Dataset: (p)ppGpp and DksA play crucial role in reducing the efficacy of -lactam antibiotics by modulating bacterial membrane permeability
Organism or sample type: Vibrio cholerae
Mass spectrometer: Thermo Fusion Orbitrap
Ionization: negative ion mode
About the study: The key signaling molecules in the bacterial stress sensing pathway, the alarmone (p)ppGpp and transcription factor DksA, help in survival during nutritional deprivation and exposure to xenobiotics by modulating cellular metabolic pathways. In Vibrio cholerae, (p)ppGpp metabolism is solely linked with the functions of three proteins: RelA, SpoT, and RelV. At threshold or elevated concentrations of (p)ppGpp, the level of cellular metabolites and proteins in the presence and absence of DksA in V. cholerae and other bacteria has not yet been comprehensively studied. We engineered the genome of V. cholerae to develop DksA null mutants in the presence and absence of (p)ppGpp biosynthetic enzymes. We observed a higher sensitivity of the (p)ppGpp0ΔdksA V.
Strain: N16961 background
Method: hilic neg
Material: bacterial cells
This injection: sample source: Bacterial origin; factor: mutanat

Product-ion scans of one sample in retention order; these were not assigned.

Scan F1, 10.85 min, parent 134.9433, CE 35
m/z 51.1557=402 51.1793=466 59.0134=999 62.8025=430 63.3069=472 68.1277=468 84.1185=444 86.2316=427 90.3542=459 101.7656=411 104.5535=436 128.8067=404.

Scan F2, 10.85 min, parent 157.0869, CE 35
m/z 59.0135=999.

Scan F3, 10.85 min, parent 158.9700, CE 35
m/z 59.0135=999 61.0176=40.

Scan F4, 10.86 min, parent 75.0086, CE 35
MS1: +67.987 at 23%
m/z 50.0164=735 51.2926=675 51.9079=796 52.0967=695 52.8124=752 52.8139=726 52.8432=698 54.6549=699 55.0012=560 55.0562=658 55.9036=630 56.3084=904 57.9204=695 57.9438=629 59.0383=801 59.9118=820 65.4821=719 66.4312=749 66.7769=682 66.8012=843 67.6913=703 67.9885=645 68.5986=694 68.7828=734 70.7885=763 70.9245=632 71.3756=669 75.0083=999.

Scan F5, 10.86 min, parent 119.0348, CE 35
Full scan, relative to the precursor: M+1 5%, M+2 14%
m/z 59.0135=999.

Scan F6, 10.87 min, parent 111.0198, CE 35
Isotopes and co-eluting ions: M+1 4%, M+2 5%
m/z 52.0751=550 78.8757=582 80.9604=486 92.0210=517 111.0191=999.

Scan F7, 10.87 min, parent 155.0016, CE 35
m/z 59.0135=999.

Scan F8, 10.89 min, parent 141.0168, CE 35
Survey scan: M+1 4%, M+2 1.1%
m/z 59.0135=999.

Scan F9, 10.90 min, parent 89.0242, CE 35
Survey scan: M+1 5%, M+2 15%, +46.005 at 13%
m/z 50.9049=550 53.5686=497 57.6654=466 57.7059=455 63.6941=441 67.1645=429 70.2253=378 71.6802=373 89.0240=999.

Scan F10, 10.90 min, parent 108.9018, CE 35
m/z 63.4963=945 77.2775=985 79.7121=882 103.5881=999.

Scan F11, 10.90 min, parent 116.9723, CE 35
m/z 51.2922=304 51.4376=293 52.5133=295 59.0133=999 68.2790=302 69.1397=366 69.6001=290 70.8453=277.

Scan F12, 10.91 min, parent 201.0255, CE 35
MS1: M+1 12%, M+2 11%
m/z 59.0135=999 71.8913=135 79.9507=156 125.0811=143 156.8492=150.

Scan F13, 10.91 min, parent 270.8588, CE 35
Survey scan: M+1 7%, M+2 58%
m/z 59.0134=999 76.0620=670 84.1144=583 127.0158=502 253.8978=572.

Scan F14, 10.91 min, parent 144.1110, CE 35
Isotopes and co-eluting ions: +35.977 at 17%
m/z 59.0135=518 61.9878=999 107.9099=412 144.1107=441.

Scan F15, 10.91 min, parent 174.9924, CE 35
m/z 55.9313=212 59.0136=999 59.0149=198 65.9988=166 82.0393=211 143.8411=194 157.9107=204 167.9104=203.

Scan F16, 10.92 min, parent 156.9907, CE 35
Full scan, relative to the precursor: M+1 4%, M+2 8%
m/z 59.0135=999.

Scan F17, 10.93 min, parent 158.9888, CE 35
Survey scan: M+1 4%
m/z 59.0135=999 61.0176=43.

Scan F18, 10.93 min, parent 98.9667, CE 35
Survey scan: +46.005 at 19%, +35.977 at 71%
m/z 50.2121=261 50.3498=245 52.5015=241 55.7301=282 59.0134=619 60.9926=999 66.3851=286 71.3047=309 73.8548=282.

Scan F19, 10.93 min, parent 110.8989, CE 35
m/z 50.9977=999 53.9825=849 66.0345=866 77.9115=729 80.0136=675 93.9939=883.

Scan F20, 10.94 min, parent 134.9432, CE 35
m/z 56.9983=522 59.0134=999 61.0239=508 64.0484=464 80.1106=510 92.0249=563 132.1099=489.

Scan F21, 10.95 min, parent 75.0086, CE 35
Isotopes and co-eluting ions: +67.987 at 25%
m/z 56.6979=613 56.7916=511 60.2024=540 65.6291=599 66.5207=525 68.3726=572 69.2199=694 75.0081=999.

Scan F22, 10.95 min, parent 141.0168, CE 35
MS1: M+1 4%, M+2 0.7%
m/z 59.0135=999.

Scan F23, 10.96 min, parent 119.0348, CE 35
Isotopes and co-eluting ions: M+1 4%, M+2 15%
m/z 59.0135=999.

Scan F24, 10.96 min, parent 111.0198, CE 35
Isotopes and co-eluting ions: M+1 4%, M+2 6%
m/z 51.4356=311 65.2111=285 70.1766=297 77.3377=324 77.3750=294 87.1064=283 102.8090=304 103.5055=281 108.5730=298 111.0195=999.

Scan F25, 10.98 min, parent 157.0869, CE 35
m/z 59.0135=999.

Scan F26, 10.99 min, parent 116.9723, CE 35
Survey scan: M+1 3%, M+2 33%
m/z 50.9396=317 50.9578=295 59.0133=999 73.0288=295.

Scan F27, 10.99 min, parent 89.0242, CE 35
m/z 50.8654=395 52.2056=416 56.9891=431 67.5583=380 75.3622=382 77.3005=382 78.8341=370 89.0239=999.

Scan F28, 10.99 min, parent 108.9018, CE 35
m/z 53.5650=518 56.8382=613 59.9926=539 60.4107=567 61.1703=558 67.0297=999 95.1503=576 101.9948=679 104.2141=765 106.4377=586.

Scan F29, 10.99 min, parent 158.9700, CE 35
m/z 59.0135=999 60.0167=43.

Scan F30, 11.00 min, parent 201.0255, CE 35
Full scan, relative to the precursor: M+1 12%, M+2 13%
m/z 51.1886=138 59.0135=999 59.8360=125 62.4299=117 66.1475=121 72.5312=148 95.6804=127 99.2683=125 113.7436=143 120.3463=158.

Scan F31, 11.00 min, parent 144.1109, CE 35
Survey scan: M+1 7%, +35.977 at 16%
m/z 51.7128=411 61.9879=999 69.7883=438 69.9901=444 76.9591=400 100.3039=370 117.7623=393 142.3911=388.

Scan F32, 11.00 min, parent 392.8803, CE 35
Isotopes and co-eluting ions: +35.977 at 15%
m/z 57.0424=199 59.0135=999 82.9344=202 156.9904=347 168.8630=217 212.2668=184 286.2106=194 335.8545=191 338.9836=191 346.6982=207.

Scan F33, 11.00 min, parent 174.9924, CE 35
m/z 50.9637=203 57.9511=198 59.0134=999 69.0903=187 104.0704=197.

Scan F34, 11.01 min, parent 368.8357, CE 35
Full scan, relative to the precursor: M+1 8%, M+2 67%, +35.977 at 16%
m/z 68.0818=551 82.8722=698 86.0531=537 132.9461=999 150.0003=756 155.9348=578 171.0712=584 316.3095=574 337.0960=675.

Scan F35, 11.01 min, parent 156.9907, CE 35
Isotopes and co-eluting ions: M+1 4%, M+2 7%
m/z 59.0135=999.

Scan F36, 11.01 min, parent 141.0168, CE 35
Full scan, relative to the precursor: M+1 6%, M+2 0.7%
m/z 59.0135=999.

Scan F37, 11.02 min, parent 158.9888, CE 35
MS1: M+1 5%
m/z 59.0135=999 61.0176=45.

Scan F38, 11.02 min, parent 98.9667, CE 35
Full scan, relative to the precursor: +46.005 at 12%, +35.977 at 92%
m/z 59.0134=463 60.9928=999 66.0483=188 73.8877=204 76.0947=187.

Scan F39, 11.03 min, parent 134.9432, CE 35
m/z 53.4913=941 59.0134=876 62.7553=954 64.5699=999 70.4871=899 71.8084=794 92.4233=910 104.0357=902 109.4270=879 126.4857=764.

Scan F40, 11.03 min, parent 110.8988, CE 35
m/z 54.4961=845 57.8805=969 60.4466=999 70.2831=807 72.5060=832 79.7068=744 79.9518=776 84.0694=876 88.1870=810.

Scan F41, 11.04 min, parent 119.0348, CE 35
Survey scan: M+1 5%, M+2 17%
m/z 59.0135=999.

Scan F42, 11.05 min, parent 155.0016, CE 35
m/z 59.0135=999.

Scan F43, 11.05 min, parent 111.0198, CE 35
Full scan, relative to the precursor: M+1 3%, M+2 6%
m/z 51.1349=388 53.2253=409 54.4549=437 62.0961=389 62.8227=450 64.9819=375 66.0497=377 74.1396=402 74.5907=403 80.4488=427 111.0195=999.

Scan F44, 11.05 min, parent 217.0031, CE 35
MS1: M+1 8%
m/z 52.7971=71 53.8009=60 58.9359=61 59.0135=999 61.1455=65 75.3994=62 113.3763=69 140.5668=64 174.9924=323.

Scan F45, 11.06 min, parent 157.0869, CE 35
m/z 59.0135=999.

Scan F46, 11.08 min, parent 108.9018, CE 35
m/z 50.3260=842 54.3571=847 55.7641=771 64.8797=843 66.2840=872 79.6920=883 79.6946=999 87.1537=942 94.8908=842 102.4495=853.

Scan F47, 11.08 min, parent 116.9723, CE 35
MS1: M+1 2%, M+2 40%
m/z 59.0133=999 73.0290=346 75.9972=245 99.1184=273.

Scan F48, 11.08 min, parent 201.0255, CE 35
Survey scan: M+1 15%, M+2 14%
m/z 54.8930=142 57.0508=150 59.0135=999 70.9491=139 76.0652=145 85.8761=166 151.8749=154 189.8853=140.

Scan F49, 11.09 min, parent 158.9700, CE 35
m/z 59.0135=999 61.0176=49.

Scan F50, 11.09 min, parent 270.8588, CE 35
m/z 51.1980=382 54.7017=390 55.5685=382 56.2071=419 57.6800=375 58.2272=456 59.0133=983 77.2014=374 96.6311=387 103.5770=389 110.7556=454 111.6758=402 149.0826=397 159.4838=413 173.5419=999 187.6084=449 258.8618=419 264.4446=384 267.6870=396.

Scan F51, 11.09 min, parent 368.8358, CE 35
m/z 59.0134=462 72.0989=397 91.0264=462 132.9460=999 148.9605=449.
